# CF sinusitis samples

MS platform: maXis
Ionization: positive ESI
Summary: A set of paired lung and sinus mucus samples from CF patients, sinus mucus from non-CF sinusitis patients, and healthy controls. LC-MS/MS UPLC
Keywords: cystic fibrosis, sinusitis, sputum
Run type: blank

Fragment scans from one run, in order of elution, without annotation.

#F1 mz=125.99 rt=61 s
116.93 [100]
97.99 [23]
117.93 [22]
122.96 [21]
120.94 [20]
113.97 [16]
116.62 [9]

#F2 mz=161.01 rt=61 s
133.98 [100]
106.96 [58]
138.96 [57]
158.98 [54]
104.01 [52]
97.96 [52]
150.96 [51]
109.99 [48]
91.05 [46]
152.95 [43]
134.95 [42]
101.95 [41]
116.47 [35]
116.53 [18]
143.98 [17]
117.52 [13]
97.99 [12]
109.22 [5]

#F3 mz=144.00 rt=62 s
133.98 [100]
116.93 [87]
133.78 [77]
107.47 [61]
124.97 [58]
119.51 [50]
106.97 [49]
91.05 [43]
101.95 [43]
120.94 [28]

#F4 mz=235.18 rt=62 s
216.93 [100]
178.92 [67]
218.94 [67]
234.95 [65]
234.97 [63]
198.94 [61]
200.93 [61]
182.92 [53]
158.97 [49]
217.93 [48]
127.01 [46]
161.96 [46]
194.91 [45]
173.93 [43]
203.94 [43]
204.93 [43]
216.56 [43]
168.93 [42]
201.92 [42]
187.94 [40]
160.91 [39]
156.98 [38]

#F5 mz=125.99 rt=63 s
116.93 [100]
59.97 [56]
110.97 [43]
120.05 [41]
97.96 [40]

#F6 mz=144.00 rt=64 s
133.98 [100]
115.97 [75]
134.94 [53]
138.95 [53]
106.97 [41]
97.96 [31]
124.97 [29]
116.94 [24]
120.95 [17]

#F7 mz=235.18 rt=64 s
218.94 [100]
216.95 [78]
198.93 [50]
183.91 [45]
232.96 [45]
194.92 [42]
184.45 [39]
234.95 [39]
183.44 [37]
187.92 [37]
176.98 [37]
195.92 [36]
136.92 [36]
179.03 [36]
142.94 [35]
200.93 [35]
152.96 [34]
178.99 [34]
179.92 [34]
178.93 [34]
158.92 [33]
159.45 [33]

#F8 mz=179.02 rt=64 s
122.95 [100]
176.98 [94]
141.95 [77]
138.96 [70]
158.97 [68]
148.96 [67]
134.06 [66]
134.48 [66]
168.97 [64]
165.48 [63]
101.95 [62]
151.12 [59]
159.97 [54]
124.95 [54]
174.99 [54]
140.96 [53]
104.01 [52]
134.94 [48]
136.96 [47]
102.95 [46]
156.97 [46]
109.00 [44]

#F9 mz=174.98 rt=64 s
140.96 [100]
138.95 [87]
122.95 [82]
156.96 [69]
133.98 [62]
116.93 [60]
158.97 [56]
120.95 [46]
134.94 [43]
174.98 [38]
115.97 [29]
134.48 [29]
123.15 [27]
145.96 [26]
125.99 [26]
150.96 [24]
142.99 [23]
126.05 [22]
154.99 [20]
90.90 [19]
152.95 [19]
168.96 [19]

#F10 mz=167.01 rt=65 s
108.96 [100]
145.48 [55]
134.95 [52]
88.95 [51]
136.48 [45]
163.06 [45]
97.96 [42]
120.96 [42]
153.46 [42]
90.98 [41]
124.98 [17]
97.97 [14]
116.17 [11]
134.48 [8]
70.62 [5]

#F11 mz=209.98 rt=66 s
133.98 [100]
122.95 [44]
158.97 [41]
142.99 [40]
88.95 [36]
115.97 [31]
163.96 [30]
106.96 [28]
97.96 [28]
140.96 [23]
124.97 [22]
168.96 [19]
176.98 [19]
134.94 [17]
144.49 [15]
120.95 [14]
194.91 [13]
209.94 [13]
178.93 [13]
170.93 [13]
172.97 [13]
204.91 [13]

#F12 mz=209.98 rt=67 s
133.98 [100]
124.98 [53]
122.95 [52]
140.96 [51]
138.96 [39]
176.98 [37]
134.95 [32]
142.99 [31]
158.97 [31]
120.96 [27]
139.64 [27]
88.95 [26]
163.97 [25]
97.96 [24]
89.95 [23]
136.95 [23]
133.96 [22]
143.49 [22]
145.48 [22]
106.97 [21]
115.97 [21]
116.93 [21]

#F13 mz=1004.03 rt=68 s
944.01 [100]
945.00 [16]
778.16 [16]
785.73 [13]
483.87 [12]
945.98 [10]
872.67 [9]
886.63 [9]
603.83 [8]
903.03 [8]
86.91 [8]
949.56 [8]
944.17 [8]
945.44 [6]

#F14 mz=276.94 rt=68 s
134.94 [100]
198.96 [72]
212.92 [68]
234.95 [61]
176.90 [51]
214.43 [51]
233.45 [50]
257.97 [50]
162.02 [47]
221.93 [46]
190.00 [45]
195.92 [45]
222.95 [45]
115.01 [44]
230.93 [44]
239.47 [44]
267.28 [43]
276.91 [43]
240.03 [42]
169.10 [41]
192.44 [41]
242.45 [41]

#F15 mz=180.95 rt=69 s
116.93 [100]
152.96 [92]
158.97 [85]
97.97 [84]
140.96 [80]
134.94 [76]
122.95 [55]
138.97 [51]
99.93 [47]
168.93 [47]
168.96 [46]
103.01 [46]
115.92 [45]
113.97 [43]
116.96 [43]
154.99 [41]
124.95 [40]
150.96 [40]
170.97 [39]
132.91 [37]
140.03 [37]
142.96 [32]

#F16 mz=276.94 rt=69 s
134.94 [100]
180.95 [79]
234.96 [72]
152.95 [71]
215.03 [63]
174.89 [63]
155.73 [61]
124.97 [60]
169.93 [57]
184.92 [57]
216.92 [53]
230.93 [53]
270.94 [53]
196.01 [52]
170.97 [52]
177.41 [51]
193.38 [50]
264.91 [50]
162.00 [49]
162.94 [48]
167.93 [48]
177.00 [48]

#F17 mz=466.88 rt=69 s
352.88 [100]
370.89 [81]
347.86 [72]
334.86 [68]
354.87 [64]
441.48 [52]
303.86 [50]
291.89 [50]
406.82 [50]
273.91 [46]
301.83 [46]
361.80 [46]
330.38 [46]
371.90 [45]
379.39 [44]
313.21 [44]
327.89 [44]
336.88 [43]
389.52 [43]
274.90 [42]
417.84 [42]
348.94 [41]

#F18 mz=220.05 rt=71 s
101.95 [100]
120.93 [69]
198.97 [60]
160.91 [60]
201.96 [60]
116.93 [57]
115.01 [56]
125.98 [56]
144.92 [56]
148.99 [54]
96.99 [53]
165.43 [52]
109.29 [52]
122.96 [48]
152.96 [48]
109.98 [47]
124.95 [44]
128.95 [43]
184.41 [42]
188.97 [42]
171.98 [41]
179.90 [39]

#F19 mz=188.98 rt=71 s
127.45 [100]
152.97 [98]
158.97 [97]
188.99 [92]
125.03 [91]
140.96 [89]
142.45 [86]
123.01 [85]
158.03 [83]
134.95 [82]
122.95 [76]
133.98 [74]
174.98 [74]
117.93 [73]
152.95 [68]
160.98 [68]
185.06 [68]
156.98 [64]
153.95 [58]
112.95 [56]
176.90 [56]
103.95 [45]

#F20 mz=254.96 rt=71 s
234.95 [100]
221.93 [90]
200.93 [71]
183.92 [70]
236.95 [48]
232.93 [47]
252.95 [46]
177.46 [43]
230.93 [39]
235.94 [38]
231.42 [38]
231.93 [37]
145.07 [36]
216.94 [36]
208.93 [36]
238.92 [36]
220.91 [35]
239.94 [35]
195.92 [34]
196.02 [34]
203.92 [32]
202.96 [32]

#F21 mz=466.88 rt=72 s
354.87 [100]
334.86 [80]
370.89 [79]
352.87 [57]
301.51 [56]
388.99 [51]
313.84 [46]
321.90 [45]
414.86 [44]
434.86 [44]
232.94 [43]
340.88 [43]
298.40 [41]
312.92 [41]
352.97 [41]
353.83 [40]
357.87 [40]
372.89 [40]
390.86 [39]
281.52 [39]
294.92 [38]
384.11 [38]

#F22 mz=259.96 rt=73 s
236.95 [100]
212.92 [77]
134.48 [71]
218.94 [64]
232.94 [61]
134.94 [55]
198.92 [55]
162.01 [44]
237.95 [44]
239.94 [43]
115.97 [43]
182.93 [42]
190.94 [42]
142.99 [41]
174.92 [41]
214.96 [40]
97.96 [39]
133.98 [39]
170.96 [39]
173.96 [38]
234.94 [37]
106.96 [37]

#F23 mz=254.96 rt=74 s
234.95 [100]
183.92 [70]
236.95 [70]
168.93 [65]
198.93 [56]
217.93 [48]
239.93 [44]
252.95 [42]
156.48 [40]
196.41 [37]
231.93 [37]
176.96 [36]
200.93 [36]
199.94 [35]
175.95 [35]
201.92 [35]
156.97 [34]
188.96 [34]
200.86 [33]
116.93 [33]
142.94 [33]
193.91 [32]

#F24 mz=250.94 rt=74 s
234.95 [100]
235.95 [56]
198.93 [52]
216.94 [51]
191.94 [40]
202.96 [36]
179.97 [35]
124.01 [34]
164.93 [34]
208.42 [34]
239.94 [33]
208.99 [32]
158.93 [31]
215.95 [31]
182.93 [30]
192.94 [30]
134.98 [29]
213.90 [29]
224.92 [29]
204.01 [29]
224.42 [29]
174.89 [28]

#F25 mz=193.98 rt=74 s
152.95 [100]
122.95 [64]
107.96 [58]
116.93 [57]
158.97 [54]
170.96 [50]
174.97 [49]
141.96 [47]
98.97 [46]
176.98 [45]
193.92 [45]
120.93 [44]
174.99 [42]
168.93 [42]
134.94 [41]
123.95 [35]
178.91 [35]
186.93 [28]
117.24 [26]
138.95 [25]
152.92 [16]
183.95 [10]

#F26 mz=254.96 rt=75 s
200.93 [100]
198.93 [88]
234.95 [77]
252.95 [62]
218.94 [55]
235.94 [43]
168.93 [42]
236.95 [42]
165.91 [40]
217.94 [39]
158.93 [36]
164.92 [35]
254.96 [33]
186.92 [33]
237.66 [32]
172.92 [31]
182.94 [31]
212.93 [31]
112.92 [31]
173.93 [31]
248.95 [29]
184.98 [28]

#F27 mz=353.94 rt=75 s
290.91 [100]
212.92 [81]
256.89 [69]
257.97 [55]
230.88 [54]
260.42 [53]
295.90 [53]
242.45 [53]
247.91 [50]
261.93 [48]
170.93 [47]
264.88 [47]
278.38 [47]
200.93 [46]
269.92 [46]
300.39 [46]
252.96 [45]
255.86 [44]
268.85 [44]
253.91 [43]
233.90 [42]
140.92 [41]

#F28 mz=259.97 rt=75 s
200.93 [100]
142.99 [98]
236.95 [66]
218.94 [65]
133.98 [64]
201.45 [38]
165.94 [37]
230.93 [36]
185.91 [35]
215.43 [34]
161.96 [34]
170.96 [33]
143.49 [32]
239.95 [32]
116.96 [32]
187.93 [32]
237.95 [31]
143.99 [31]
206.92 [31]
134.48 [30]
248.94 [30]
191.93 [29]

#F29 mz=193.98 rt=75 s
152.95 [100]
116.93 [90]
170.97 [43]
122.94 [38]
160.91 [37]
140.96 [36]
159.00 [35]
162.93 [34]
149.47 [33]
158.97 [33]
156.94 [33]
98.09 [32]
134.94 [32]
138.97 [32]
176.99 [31]
149.10 [30]
168.93 [29]
134.90 [27]
137.01 [27]
167.04 [26]
170.92 [23]
150.96 [21]

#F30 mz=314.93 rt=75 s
256.91 [100]
276.91 [91]
312.93 [89]
296.92 [85]
263.91 [76]
278.90 [75]
221.38 [74]
300.41 [67]
258.86 [63]
212.93 [61]
314.92 [59]
214.36 [58]
297.91 [56]
232.89 [55]
253.92 [55]
260.94 [55]
261.42 [54]
214.88 [54]
216.89 [54]
242.92 [54]
196.43 [52]
230.93 [52]

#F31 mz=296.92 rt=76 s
296.91 [100]
179.02 [89]
225.40 [84]
214.92 [74]
213.93 [69]
222.93 [63]
207.90 [60]
284.92 [60]
230.47 [55]
270.93 [55]
230.93 [55]
254.93 [55]
170.93 [53]
202.96 [53]
261.92 [53]
279.23 [53]
242.94 [52]
161.01 [51]
180.99 [51]
258.26 [51]
211.06 [50]
216.92 [50]

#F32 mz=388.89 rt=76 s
292.90 [100]
329.90 [95]
370.89 [78]
232.94 [72]
336.90 [72]
294.90 [68]
316.92 [63]
330.92 [63]
288.07 [58]
299.41 [55]
321.88 [54]
327.89 [53]
269.92 [52]
276.90 [52]
330.88 [52]
312.92 [51]
388.91 [49]
261.42 [48]
295.93 [48]
319.38 [48]
222.92 [48]
134.94 [47]

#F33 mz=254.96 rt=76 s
198.92 [100]
234.94 [98]
101.95 [79]
200.93 [71]
236.95 [69]
230.93 [62]
218.94 [61]
183.92 [57]
222.95 [49]
202.93 [48]
203.92 [47]
175.95 [46]
239.94 [46]
201.93 [45]
211.93 [45]
213.42 [45]
204.42 [44]
158.93 [44]
235.94 [43]
208.43 [42]
148.91 [41]
237.94 [41]

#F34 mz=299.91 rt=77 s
230.93 [100]
234.91 [60]
239.94 [44]
184.89 [42]
229.91 [42]
290.89 [42]
279.39 [42]
263.45 [41]
270.42 [40]
241.95 [39]
245.89 [39]
227.89 [37]
222.92 [37]
231.43 [37]
253.92 [37]
260.91 [37]
289.94 [37]
240.92 [36]
261.90 [36]
269.92 [36]
103.07 [35]
252.93 [35]

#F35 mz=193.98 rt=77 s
176.99 [100]
152.95 [79]
134.94 [67]
116.94 [47]
122.95 [45]
193.96 [42]
154.98 [39]
130.97 [38]
140.96 [37]
153.95 [37]
136.98 [37]
170.96 [35]
158.98 [35]
168.97 [29]
89.94 [27]
168.93 [27]
178.94 [25]
177.98 [24]
154.95 [22]
155.15 [21]
138.96 [20]

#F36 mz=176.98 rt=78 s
138.95 [100]
176.98 [85]
122.95 [67]
158.97 [66]
174.98 [60]
156.97 [60]
140.96 [56]
101.95 [38]
150.96 [38]
163.96 [23]
120.96 [22]
142.96 [21]
120.94 [20]
139.97 [20]
136.94 [19]
118.94 [18]
152.95 [18]
139.95 [17]
143.98 [17]
126.98 [17]
170.96 [17]
116.93 [16]

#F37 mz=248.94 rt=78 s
154.96 [100]
163.97 [59]
214.91 [56]
217.44 [56]
174.93 [55]
231.95 [55]
144.94 [53]
164.93 [52]
174.88 [52]
98.98 [51]
200.94 [50]
209.95 [49]
229.92 [48]
213.92 [48]
158.98 [47]
152.98 [46]
184.96 [46]
192.99 [46]
167.92 [45]
136.46 [44]
157.03 [43]
161.01 [43]

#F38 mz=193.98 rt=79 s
116.93 [100]
117.93 [60]
158.97 [44]
140.97 [44]
134.94 [42]
137.97 [38]
160.44 [37]
174.98 [37]
182.94 [35]
156.97 [34]
176.98 [34]
100.93 [33]
160.91 [33]
138.96 [33]
133.96 [32]
168.92 [31]
153.97 [31]
163.96 [30]
122.95 [27]
152.95 [27]
142.99 [26]
151.96 [17]

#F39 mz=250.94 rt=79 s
234.94 [100]
198.93 [51]
203.00 [43]
97.99 [40]
204.90 [35]
193.93 [31]
126.99 [27]
144.00 [27]
201.45 [27]
191.95 [26]
167.92 [26]
181.42 [26]
185.90 [25]
170.00 [24]
202.95 [24]
171.96 [24]
164.93 [24]
188.03 [23]
200.95 [23]
209.96 [23]
166.97 [22]
96.09 [22]

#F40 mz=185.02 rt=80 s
115.97 [100]
142.98 [77]
124.98 [71]
133.98 [71]
106.96 [66]
97.96 [54]
176.98 [52]
140.96 [52]
89.45 [38]
116.97 [38]
134.48 [36]
131.81 [35]
173.97 [35]
127.94 [33]
163.96 [33]
126.97 [33]
174.98 [33]
98.96 [32]
116.93 [32]
172.97 [32]
152.96 [30]
138.98 [29]

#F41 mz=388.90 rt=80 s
284.86 [100]
263.89 [94]
224.90 [73]
149.03 [67]
313.21 [61]
347.37 [58]
302.42 [58]
252.96 [56]
370.37 [55]
152.96 [53]
246.36 [53]
366.54 [53]
309.40 [52]
306.89 [50]
340.90 [49]
267.39 [48]
299.92 [48]
330.88 [48]
345.89 [48]
368.88 [48]
290.90 [47]
333.87 [46]

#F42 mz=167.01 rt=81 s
134.98 [100]
134.94 [59]
115.97 [57]
100.96 [55]
118.93 [55]
89.45 [51]
107.96 [51]
138.11 [48]
98.01 [44]
150.91 [43]
116.93 [41]
145.49 [41]
120.08 [30]
146.95 [28]
124.97 [22]
136.01 [21]
151.39 [18]
94.82 [5]

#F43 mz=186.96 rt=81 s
152.96 [100]
158.97 [99]
116.93 [63]
134.48 [57]
124.99 [55]
125.98 [55]
150.96 [55]
115.97 [53]
143.49 [51]
134.94 [49]
166.97 [48]
125.48 [47]
128.94 [46]
134.10 [44]
114.96 [43]
119.00 [43]
116.96 [43]
133.98 [43]
186.96 [43]
98.97 [42]
100.99 [42]
163.00 [42]

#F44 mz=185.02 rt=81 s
133.98 [100]
124.97 [99]
115.97 [84]
116.93 [67]
88.95 [56]
125.47 [55]
97.96 [49]
106.96 [48]
116.47 [47]
101.95 [46]
120.95 [38]
141.95 [36]
172.97 [32]
144.98 [31]
116.97 [30]
118.97 [30]
142.98 [29]
88.93 [28]
119.96 [27]
134.48 [26]
175.97 [26]
120.36 [26]

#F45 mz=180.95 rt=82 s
158.97 [100]
113.96 [79]
122.95 [78]
140.96 [59]
100.94 [48]
159.00 [43]
174.99 [41]
133.98 [38]
160.96 [38]
176.98 [38]
117.07 [38]
138.99 [38]
178.98 [37]
99.98 [36]
170.97 [36]
152.95 [35]
101.95 [34]
116.97 [33]
163.92 [33]
131.97 [32]
136.95 [32]
134.94 [31]

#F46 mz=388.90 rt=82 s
276.89 [100]
242.86 [84]
274.89 [77]
286.57 [70]
280.88 [69]
310.92 [65]
360.38 [64]
271.41 [63]
252.40 [62]
327.45 [62]
288.90 [61]
190.90 [60]
212.41 [59]
230.08 [59]
247.92 [59]
276.92 [59]
331.91 [59]
337.90 [59]
301.42 [58]
318.86 [58]
357.80 [58]
234.40 [57]

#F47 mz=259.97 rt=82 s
236.95 [100]
218.94 [87]
238.91 [64]
200.93 [53]
234.95 [53]
185.44 [48]
201.97 [48]
164.97 [46]
133.98 [42]
198.92 [42]
203.91 [40]
124.98 [38]
203.94 [37]
252.91 [37]
165.58 [36]
251.42 [36]
177.95 [35]
207.43 [34]
101.95 [33]
106.97 [32]
240.96 [32]
187.90 [31]

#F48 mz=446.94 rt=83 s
388.90 [100]
310.91 [67]
361.88 [61]
340.86 [53]
387.35 [52]
306.90 [51]
351.87 [50]
342.83 [50]
383.52 [49]
350.94 [48]
371.86 [48]
390.85 [47]
261.88 [46]
292.92 [45]
326.38 [45]
336.90 [45]
412.88 [45]
289.90 [44]
297.00 [44]
340.91 [44]
384.82 [44]
312.40 [43]

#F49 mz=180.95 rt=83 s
116.93 [100]
113.96 [74]
134.94 [72]
136.98 [52]
169.90 [52]
138.96 [48]
158.97 [47]
99.93 [45]
100.99 [44]
111.93 [42]
176.98 [42]
180.91 [39]
101.95 [39]
108.08 [37]
118.93 [36]
122.95 [36]
128.96 [36]
150.97 [36]
120.95 [36]
160.97 [36]
115.97 [33]
102.95 [32]

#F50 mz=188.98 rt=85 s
122.95 [100]
130.97 [82]
116.93 [69]
158.98 [67]
149.13 [52]
153.95 [51]
144.96 [48]
121.97 [47]
134.09 [44]
119.96 [44]
120.96 [44]
176.99 [44]
134.94 [41]
142.97 [41]
167.98 [39]
98.99 [36]
180.90 [31]
156.97 [28]
170.96 [27]
140.99 [15]
109.07 [9]

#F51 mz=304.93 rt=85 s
237.88 [100]
209.88 [91]
263.91 [87]
255.90 [78]
245.89 [72]
261.41 [71]
195.91 [65]
270.92 [65]
180.95 [61]
265.91 [61]
291.90 [59]
209.91 [58]
217.91 [58]
216.89 [58]
246.90 [58]
269.92 [57]
248.94 [56]
192.91 [55]
214.93 [54]
188.98 [53]
252.93 [53]
225.92 [52]

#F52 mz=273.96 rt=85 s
134.95 [100]
212.92 [92]
195.91 [82]
214.92 [58]
158.93 [53]
131.02 [46]
200.93 [46]
263.89 [45]
221.93 [45]
252.93 [45]
261.42 [44]
224.95 [41]
133.03 [40]
230.94 [40]
227.00 [39]
228.44 [39]
232.95 [39]
270.93 [38]
186.92 [37]
154.46 [36]
174.99 [36]
194.46 [36]

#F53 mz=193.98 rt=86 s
152.95 [100]
116.93 [72]
134.95 [63]
122.94 [56]
176.98 [54]
152.97 [53]
178.92 [51]
159.04 [49]
168.96 [49]
168.93 [48]
180.91 [44]
188.94 [44]
171.97 [42]
140.96 [38]
176.90 [38]
101.95 [37]
140.46 [37]
179.97 [37]
191.00 [37]
102.95 [35]
142.21 [20]
110.97 [9]

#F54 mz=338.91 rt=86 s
291.90 [100]
262.93 [60]
309.92 [50]
320.90 [49]
232.92 [44]
321.90 [44]
312.91 [44]
206.93 [42]
303.90 [42]
317.89 [40]
278.91 [39]
300.92 [38]
224.90 [37]
290.90 [37]
299.89 [37]
282.53 [36]
168.98 [35]
205.10 [35]
330.86 [35]
202.93 [35]
264.38 [34]
134.48 [32]

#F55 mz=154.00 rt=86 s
134.94 [100]
116.93 [74]
136.94 [18]
115.01 [17]
138.96 [17]
107.98 [15]
124.98 [14]
117.93 [14]
150.91 [14]
121.94 [13]
146.97 [13]
88.95 [13]
124.01 [13]
107.09 [12]
115.97 [12]
118.94 [12]
143.00 [12]
127.94 [12]
139.95 [12]
142.98 [10]
110.01 [10]
111.08 [8]

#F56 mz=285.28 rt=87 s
214.93 [100]
191.94 [62]
198.91 [52]
233.43 [51]
262.94 [51]
240.95 [50]
153.03 [50]
166.96 [49]
270.41 [46]
270.92 [46]
230.93 [45]
261.42 [42]
221.92 [42]
130.99 [41]
261.91 [41]
232.91 [40]
269.93 [40]
184.96 [39]
225.91 [39]
234.95 [39]
252.96 [39]
212.93 [38]

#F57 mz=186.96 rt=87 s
140.96 [100]
142.99 [98]
116.97 [65]
128.94 [64]
144.00 [60]
98.95 [57]
115.97 [56]
124.97 [55]
136.48 [53]
107.46 [53]
176.98 [52]
134.48 [51]
170.97 [48]
134.98 [46]
152.95 [46]
125.99 [45]
98.97 [45]
133.98 [45]
149.12 [45]
155.45 [45]
135.98 [44]
135.95 [43]

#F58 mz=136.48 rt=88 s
133.98 [100]
97.96 [85]
134.94 [77]
124.97 [76]
116.93 [68]
115.97 [59]
88.95 [50]
120.94 [23]
120.08 [23]
128.41 [23]
134.48 [22]
118.94 [21]
107.46 [21]
136.12 [20]
100.96 [19]
134.98 [19]
98.46 [19]
106.96 [17]
116.97 [17]
97.99 [16]
89.45 [16]
117.94 [13]

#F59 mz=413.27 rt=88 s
352.88 [100]
292.91 [76]
301.34 [38]
309.91 [34]
329.90 [34]
367.88 [34]
370.89 [33]
312.91 [32]
328.88 [32]
330.91 [32]
313.88 [31]
360.53 [31]
371.89 [31]
147.12 [30]
398.55 [30]
299.84 [30]
272.89 [29]
319.89 [29]
251.99 [29]
301.90 [29]
310.92 [29]
211.96 [28]

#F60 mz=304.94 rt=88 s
263.91 [100]
230.93 [80]
227.89 [66]
269.92 [62]
223.93 [37]
292.43 [36]
134.94 [31]
162.94 [31]
234.93 [31]
286.91 [31]
233.91 [30]
246.90 [30]
248.94 [30]
215.92 [29]
254.46 [29]
212.94 [27]
215.89 [27]
246.93 [26]
275.88 [26]
198.97 [26]
202.41 [26]
245.90 [26]

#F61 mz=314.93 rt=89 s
276.91 [100]
273.89 [81]
228.92 [53]
296.92 [51]
255.90 [44]
278.91 [44]
258.90 [40]
227.89 [37]
261.92 [33]
252.93 [32]
286.39 [31]
239.43 [31]
215.89 [29]
230.93 [29]
262.89 [29]
150.06 [29]
254.41 [29]
280.41 [28]
280.90 [28]
269.92 [27]
289.91 [26]
194.95 [26]

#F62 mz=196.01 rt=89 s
174.97 [100]
156.97 [65]
138.95 [54]
134.94 [51]
122.95 [39]
118.94 [35]
101.96 [32]
126.08 [27]
118.97 [27]
136.93 [27]
116.94 [26]
178.92 [26]
170.97 [24]
152.96 [23]
159.16 [23]
101.95 [23]
176.98 [23]
192.95 [23]
117.04 [22]
140.96 [22]
124.95 [18]
168.91 [18]

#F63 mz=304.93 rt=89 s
227.89 [100]
263.91 [94]
245.89 [71]
222.90 [50]
265.92 [49]
231.41 [48]
194.91 [47]
237.88 [47]
207.89 [46]
208.88 [46]
260.93 [46]
272.90 [46]
212.92 [45]
235.92 [45]
281.91 [45]
290.93 [45]
191.94 [44]
254.91 [44]
255.89 [44]
282.91 [44]
253.44 [43]
255.40 [43]
